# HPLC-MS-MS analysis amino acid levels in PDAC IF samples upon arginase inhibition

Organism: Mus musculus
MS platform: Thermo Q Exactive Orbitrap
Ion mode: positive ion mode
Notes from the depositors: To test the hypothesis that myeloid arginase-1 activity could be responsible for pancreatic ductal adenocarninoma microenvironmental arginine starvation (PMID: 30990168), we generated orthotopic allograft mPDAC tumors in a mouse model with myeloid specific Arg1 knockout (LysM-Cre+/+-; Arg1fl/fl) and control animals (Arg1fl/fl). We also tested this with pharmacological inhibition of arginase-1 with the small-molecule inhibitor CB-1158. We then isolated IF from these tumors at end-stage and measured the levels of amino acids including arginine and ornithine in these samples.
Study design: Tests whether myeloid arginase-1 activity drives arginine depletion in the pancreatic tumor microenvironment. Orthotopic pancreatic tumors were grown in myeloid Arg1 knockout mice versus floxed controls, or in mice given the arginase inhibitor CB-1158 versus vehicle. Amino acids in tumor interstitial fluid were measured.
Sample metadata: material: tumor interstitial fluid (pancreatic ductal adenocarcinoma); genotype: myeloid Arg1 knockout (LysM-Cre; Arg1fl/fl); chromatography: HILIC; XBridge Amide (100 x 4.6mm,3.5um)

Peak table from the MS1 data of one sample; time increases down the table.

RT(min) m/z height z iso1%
3.69 455.3332 2.9e6 1 29
3.69 362.2897 2.2e6 1 21
3.69 384.3832 1.4e6 1 26
3.69 413.2662 1.1e6 1 31
3.69 397.2923 9.8e5 1 25
3.72 404.2063 2.5e7 1 23
3.72 425.1355 1.7e7 1 25
3.72 387.1925 1.1e7 1 20
3.72 404.2186 1.1e7 1 20
3.72 387.1798 8.3e6 1 24
3.72 445.2454 5.0e6 1 23
3.72 425.1482 3.8e6 1 19
3.72 409.1745 3.2e6 1 19
3.72 409.1614 2.8e6 1 27
3.72 422.3469 2.4e6 1 27
3.74 445.2325 7.8e6 1 24
3.74 408.3678 1.2e6 1 25
3.79 81.0447 4.1e6 - -
3.79 132.1018 2.3e6 - -
3.79 114.0661 1.1e6 - -
3.81 228.1956 1.3e7 1 14
3.83 83.0603 1.3e7 - -
3.83 214.1799 2.2e6 1 12
3.86 134.0599 2.0e6 1 8
4.05 358.3673 6.7e6 1 24
4.05 181.0282 2.9e6 - -
4.13 360.3619 1.5e6 1 26
4.13 473.2637 1.4e6 1 27
4.17 332.3306 1.2e7 1 25
4.20 83.0603 1.2e7 - -
4.20 304.2995 1.2e7 1 23
4.20 81.0447 3.9e6 - -
4.20 447.1512 3.3e6 1 17
4.20 467.2484 2.0e6 1 20
4.20 288.2894 1.2e6 1 16
4.22 387.2135 1.3e8 1 18
4.22 425.1693 3.1e7 1 18
4.22 445.2666 1.9e7 1 19
4.22 409.1954 1.1e7 1 18
4.22 284.3308 7.7e6 1 20
4.22 483.2223 3.9e6 1 18
4.22 463.1252 3.6e6 1 17
4.22 300.2893 9.8e5 1 19
4.24 400.3414 4.2e6 1 25
4.24 256.2997 4.0e6 1 15
4.24 428.3727 3.9e6 1 27
4.24 426.3572 2.1e6 1 25
4.24 372.3103 1.0e6 1 22
4.24 448.3413 9.7e5 1 31
4.27 496.3390 1.8e7 1 21
4.27 482.3597 2.7e6 1 25
4.27 467.1798 2.4e6 1 18
4.27 79.9896 2.0e6 - -
4.27 230.2476 1.9e6 1 12
4.27 424.3415 1.4e6 1 26
4.27 438.2970 1.2e6 1 25
4.27 370.2584 1.1e6 1 22
4.27 466.3283 1.0e6 1 23
4.27 480.3442 9.6e5 1 24
4.32 181.0282 1.3e7 1 6
4.32 136.9401 7.6e6 - -
4.32 473.2638 4.8e6 1 26
4.32 222.0547 3.8e6 1 8
4.32 120.9662 3.5e6 - -
4.32 64.0159 3.0e6 - -
4.32 112.8956 2.8e6 - -
4.32 105.0423 2.4e6 1 4
4.32 197.0007 1.9e6 - -
4.32 453.1666 1.8e6 1 26
4.32 237.9787 1.6e6 1 5
4.32 218.9431 1.6e6 - -
4.32 415.2105 1.6e6 1 24
4.32 434.3118 1.5e6 1 26
4.32 104.9923 1.5e6 - -
4.32 140.0016 1.4e6 1 5
4.32 165.0508 1.4e6 1 4
4.32 432.2373 1.2e6 1 27
4.32 199.0010 1.1e6 1 6
4.32 96.9217 1.1e6 - -
4.32 138.9382 1.1e6 - -
4.32 199.0388 1.1e6 1 6
4.32 445.2342 1.0e6 1 29
4.32 278.9553 9.8e5 - -
4.32 294.9289 9.0e5 - -
4.34 132.1018 2.4e6 - -
4.34 241.0493 1.7e6 1 8
4.34 222.0048 1.6e6 1 5
4.34 200.0228 1.4e6 1 6
4.34 116.0705 1.1e6 - -
4.36 146.1651 3.4e6 1 7
4.56 239.0789 2.3e6 1 7
4.56 247.1663 9.6e5 1 12
4.58 118.0862 1.1e6 - -
4.58 90.0549 1.1e6 - -
4.58 116.0706 1.0e6 - -
4.80 192.1592 2.8e7 1 9
4.80 214.1411 1.5e6 - -
4.87 277.1045 1.6e6 1 9
4.87 233.0783 1.4e6 - -
4.90 217.1044 1.4e6 1 8
4.92 114.0661 9.8e5 - -
4.92 139.9146 9.8e5 - -
5.12 123.0552 3.5e6 - -
5.12 114.0661 1.0e6 - -
5.14 83.0603 1.1e7 - -
5.29 285.2281 2.1e6 1 13
5.41 81.0447 4.7e6 - -
5.44 95.0603 1.3e6 - -
5.49 112.8957 2.6e6 - -
5.49 114.8929 1.1e6 - -
5.49 96.9217 9.0e5 - -
5.51 358.3673 4.0e6 1 23
5.51 79.9897 3.2e6 1 3
5.53 79.9896 3.5e6 1 2
5.53 346.3309 9.4e5 1 21
5.58 387.2134 7.6e7 1 18
5.58 192.1592 2.8e7 1 10
5.58 284.3308 7.0e6 1 19
5.58 304.2994 6.1e6 1 22
5.58 332.3306 5.8e6 1 23
5.58 256.2996 5.1e6 1 16
5.58 370.2582 2.3e6 1 22
5.58 300.2892 1.3e6 1 18
5.61 400.3412 1.2e7 1 22
5.61 425.1693 8.2e6 1 18
5.61 428.3726 7.3e6 1 27
5.61 230.2476 5.1e6 1 13
5.61 426.3571 5.1e6 1 25
5.61 424.3414 3.8e6 1 25
5.61 409.1952 2.4e6 1 14
5.61 448.3412 2.3e6 1 30
5.61 300.2012 1.8e6 1 13
5.61 239.1486 1.8e6 1 12
5.61 344.2273 1.6e6 1 15
5.61 228.2683 1.4e6 1 15
5.61 258.2790 1.1e6 1 17
5.61 388.2523 1.0e6 1 16
5.61 432.2796 8.8e5 1 20
5.63 195.1225 4.0e6 1 8
5.63 445.2665 4.0e6 1 21
5.63 398.3256 2.2e6 1 23
5.63 256.1752 2.0e6 1 10
5.63 214.1411 1.6e6 1 10
5.63 277.1044 1.4e6 1 9
5.63 233.2009 1.1e6 1 16
5.63 230.1150 9.0e5 1 10
5.65 83.0603 1.1e7 - -
5.65 233.0783 1.7e6 1 8
5.65 396.3101 1.1e6 1 30
5.70 123.0551 8.8e7 1 7
5.70 227.1751 1.1e7 1 13
5.70 372.3101 4.1e6 1 23
5.72 83.0603 1.1e7 - -
5.72 285.2281 8.0e6 1 14
5.72 265.1310 3.1e6 1 12
5.72 249.1571 2.1e6 1 12
5.72 329.3156 1.6e6 1 18
5.75 181.0282 2.4e6 - -
5.75 480.3440 2.3e6 1 25
5.75 370.2944 1.6e6 1 20
5.75 189.0521 1.5e6 1 6
5.75 114.0661 1.1e6 - -
5.77 136.9401 1.6e6 - -
5.80 466.3285 2.7e6 1 23
5.82 83.0603 1.1e7 - -
5.82 398.3119 1.8e6 1 21
5.82 340.2589 1.6e6 1 19
5.82 362.2408 1.1e6 1 17
5.82 378.2147 1.0e6 1 17
5.92 81.0447 4.0e6 - -
5.92 464.3130 1.2e6 1 24
5.94 132.1018 2.0e6 - -
5.97 438.2974 6.5e6 1 22
5.97 344.2790 1.6e6 1 21
5.97 353.2318 1.5e6 1 21
6.01 496.3390 6.9e7 1 24
6.04 482.3598 1.2e7 1 25
6.04 482.3242 3.1e6 1 25
6.04 494.3236 2.1e6 1 27
6.06 83.0603 1.2e7 1 5
6.06 130.1589 1.1e7 - -
6.06 301.2845 4.9e6 1 17
6.09 123.0552 4.0e6 - -
6.09 81.0447 3.8e6 - -
6.09 478.2921 9.4e5 1 27
6.11 453.3428 8.2e6 1 25
6.11 491.2986 6.9e6 1 24
6.11 454.2922 1.7e6 1 20
6.11 470.3693 1.6e6 1 24
6.11 468.3079 1.0e6 1 24
6.13 130.1589 7.4e7 1 6
6.13 475.3247 1.5e7 1 26
6.13 131.1621 6.4e6 1 3
6.13 81.0447 3.6e6 - -
6.13 136.9400 1.9e6 - -
6.13 146.1650 1.0e6 - -
6.16 182.1901 1.3e6 1 12
6.16 114.0661 9.1e5 - -
6.21 228.1745 2.3e6 1 15
6.21 303.1200 9.8e5 1 11
6.23 81.0447 3.0e6 - -
6.28 387.2137 1.8e6 - -
6.30 81.0447 2.9e6 - -
6.30 64.0159 1.9e6 - -
6.30 153.0657 1.0e6 1 8
6.33 132.1018 2.3e6 - -
6.33 288.2165 1.6e6 - -
6.33 310.2008 1.3e6 1 19
6.33 199.0385 1.1e6 - -
6.33 116.0705 9.9e5 - -
6.35 467.1796 1.0e8 1 18
6.35 484.2061 2.3e7 1 18
6.35 489.1617 9.6e6 1 17
6.35 79.9897 2.5e6 - -
6.35 208.1541 1.4e6 1 10
6.40 222.0547 3.1e6 1 8
6.42 171.1489 3.7e6 - -
6.45 81.0447 2.4e6 - -
6.45 241.0493 1.7e6 1 8
6.45 165.0508 1.1e6 1 4
6.47 181.0282 1.1e7 1 6
6.47 136.9401 3.2e6 1 2
6.47 200.0229 1.7e6 1 6
6.47 120.9661 1.6e6 1 2
6.47 222.0047 1.4e6 1 5
6.47 140.0016 1.3e6 - -
6.47 237.9786 1.1e6 1 5
6.47 104.9922 9.1e5 - -
6.49 64.0159 1.9e6 - -
6.49 187.1438 8.8e5 1 9
6.52 171.1489 7.6e7 1 10
6.52 118.0861 1.2e6 - -
6.54 61.0398 2.7e6 - -
6.54 105.0423 1.8e6 - -
6.54 90.0549 1.1e6 - -
6.56 183.0528 1.9e6 - -
6.56 202.1799 1.2e6 1 10
6.56 167.0790 1.1e6 1 5
6.56 154.0973 1.1e6 1 7
6.61 105.0423 2.2e6 1 4
6.64 61.0398 9.5e6 1 1
6.64 260.1854 3.3e6 1 12
6.64 219.0398 2.4e6 1 6
6.64 121.0396 2.1e6 - -
6.64 102.0661 1.5e6 1 4
6.64 130.5425 1.4e6 - -
6.64 111.5367 1.4e6 - -
6.66 146.1650 1.5e7 1 0
6.66 129.1385 1.6e6 1 6
6.66 147.1683 1.3e6 1 3
6.66 241.0603 1.2e6 1 6
6.68 200.0340 5.1e6 1 5
6.76 158.1650 8.8e5 1 8
6.83 116.0705 1.2e6 - -
6.83 237.9785 1.0e6 1 5
6.85 181.0281 9.4e6 1 6
6.85 178.1336 3.7e6 1 9
6.85 136.9402 3.4e6 1 2
6.85 79.9896 2.2e6 - -
6.85 222.0046 1.6e6 1 6
6.85 174.1487 1.5e6 1 8
6.85 165.0507 1.2e6 - -
6.85 215.2227 1.2e6 - -
6.88 175.0014 1.4e7 1 6
6.88 203.2228 6.0e6 1 10
6.88 120.9661 2.2e6 1 2
6.90 137.0456 1.2e8 1 6
6.90 268.1036 2.0e6 1 11
6.90 222.0546 1.9e6 1 10
6.90 104.9922 1.7e6 1 3
6.92 159.0275 9.1e6 1 5
6.92 172.1191 8.3e6 1 5
6.92 152.0218 2.5e6 1 4
6.92 136.0482 2.1e6 1 9
6.92 105.0422 2.0e6 - -
6.92 200.0228 2.0e6 - -
6.92 241.0492 1.9e6 1 10
6.92 196.9833 9.4e5 - -
6.95 246.1696 1.5e7 1 13
6.95 200.1390 3.5e6 1 9
6.95 64.0159 2.9e6 - -
6.95 247.1663 1.9e6 - -
6.95 227.1247 1.7e6 - -
6.95 112.8956 1.3e6 - -
6.95 154.0720 1.2e6 1 7
6.95 140.0015 1.2e6 1 4
6.95 123.0551 9.8e5 - -
6.95 96.9217 9.5e5 - -
6.97 114.0661 2.7e7 1 5
6.97 195.0986 1.1e7 1 7
6.97 83.0603 6.6e6 - -
6.97 250.1043 5.9e6 1 9
6.97 142.0860 4.0e6 1 6
6.97 137.0402 1.0e6 - -
6.97 302.1955 8.9e5 1 14
6.99 273.0839 3.2e6 1 10
6.99 210.1332 3.1e6 1 7
7.04 150.1123 5.1e6 1 6
7.04 136.1120 8.8e5 1 9
7.09 83.0603 3.4e6 - -
7.12 81.0448 1.2e6 - -
7.17 158.1537 1.6e6 1 9
7.22 232.1539 2.0e7 1 12
7.25 166.0857 9.7e6 - -
7.27 137.0456 3.9e7 1 5
7.27 269.0877 1.8e7 1 9
7.27 160.1330 8.6e6 1 8
7.27 276.1800 1.1e6 1 14
7.30 327.1404 1.5e7 1 11
7.30 473.1769 9.3e5 1 24
7.32 205.0968 4.3e7 1 12
7.32 307.0433 1.6e7 1 9
7.32 188.0703 1.3e7 1 10
7.32 199.1802 3.9e6 1 10
7.32 291.0694 3.3e6 1 10
7.32 64.0159 2.7e6 - -
7.32 247.1662 1.3e6 1 12
7.32 117.1133 9.3e5 - -
7.34 176.1131 1.2e8 1 0
7.34 166.0860 1.0e8 1 9
7.34 129.1045 1.9e7 - -
7.34 120.0807 1.4e7 1 10
7.34 175.1100 8.7e6 - -
7.34 83.0603 6.3e6 - -
7.34 86.0963 6.3e6 - -
7.34 220.1176 2.9e6 1 8
7.34 186.1678 1.5e6 1 5
7.34 128.1012 1.4e6 - -
7.34 229.1542 9.8e5 1 13
7.42 132.1018 2.2e8 1 0
7.42 133.1051 1.5e7 1 2
7.42 86.0963 1.2e7 1 5
7.42 138.1156 4.8e6 - -
7.42 209.0917 3.3e6 1 10
7.42 201.0519 3.0e6 1 5
7.42 153.0899 9.3e5 - -
7.42 139.1244 9.1e5 - -
7.44 185.1645 1.5e7 - -
7.44 243.0988 1.3e7 1 8
7.44 116.0705 1.9e6 - -
7.44 175.0014 1.3e6 1 7
7.44 173.1282 1.2e6 1 11
7.44 374.1928 1.0e6 1 17
7.46 265.0808 2.3e6 1 8
7.46 281.0545 1.9e6 1 7
7.46 122.0810 1.3e6 1 4
7.51 202.1183 2.2e6 1 8
7.53 218.1383 3.6e7 1 11
7.53 244.0924 3.3e6 1 9
7.53 112.0504 1.2e6 - -
7.55 146.1649 8.8e6 1 7
7.55 282.0482 1.7e6 1 13
7.55 302.1453 1.6e6 1 9
7.58 139.1188 1.3e8 - -
7.58 83.0603 4.8e6 - -
7.63 92.1101 7.1e6 - -
7.63 139.0503 6.2e6 1 6
7.63 112.8956 1.1e6 - -
7.63 96.9217 1.1e6 - -
7.63 150.9766 1.0e6 - -
7.65 79.9896 1.8e6 - -
7.65 135.0026 9.2e5 - -
7.67 262.1645 2.4e6 1 13
7.67 130.0862 1.6e6 1 6
7.67 307.1216 1.3e6 1 15
7.67 134.1173 1.1e6 1 6
7.70 156.0420 1.2e7 - -
7.70 203.2227 3.9e6 1 9
7.72 119.0895 1.2e7 - -
7.72 200.0227 1.7e6 1 7
7.72 120.9660 1.2e6 - -
7.72 158.1172 9.6e5 1 8
7.74 156.0718 6.8e7 - -
7.74 150.0581 5.7e7 1 5
7.74 138.0484 7.0e6 - -
7.74 133.0316 7.0e6 1 4
7.74 158.0676 3.1e6 - -
7.74 64.0159 3.1e6 - -
7.74 155.0685 2.9e6 - -
7.74 118.0819 2.3e6 - -
7.74 109.0632 1.2e6 - -
7.74 216.0095 1.0e6 - -
7.74 104.0527 9.3e5 - -
7.77 176.1391 5.9e7 1 7
7.77 257.1468 6.1e6 1 9
7.79 118.0861 3.8e8 1 5
7.79 156.0420 4.2e7 1 5
7.79 140.0680 3.3e7 1 5
7.79 235.1648 4.8e6 1 9
7.79 273.1207 3.1e6 1 11
7.79 136.9401 1.8e6 - -
7.79 105.0422 1.7e6 - -
7.79 122.0972 1.2e6 - -
7.79 119.0833 1.2e6 - -
7.81 104.1068 1.1e7 - -
7.81 144.1017 7.6e6 1 7
7.81 321.2012 2.8e6 1 14
7.81 241.0491 1.6e6 1 10
7.81 202.1547 1.5e6 1 12
7.81 104.9922 1.3e6 - -
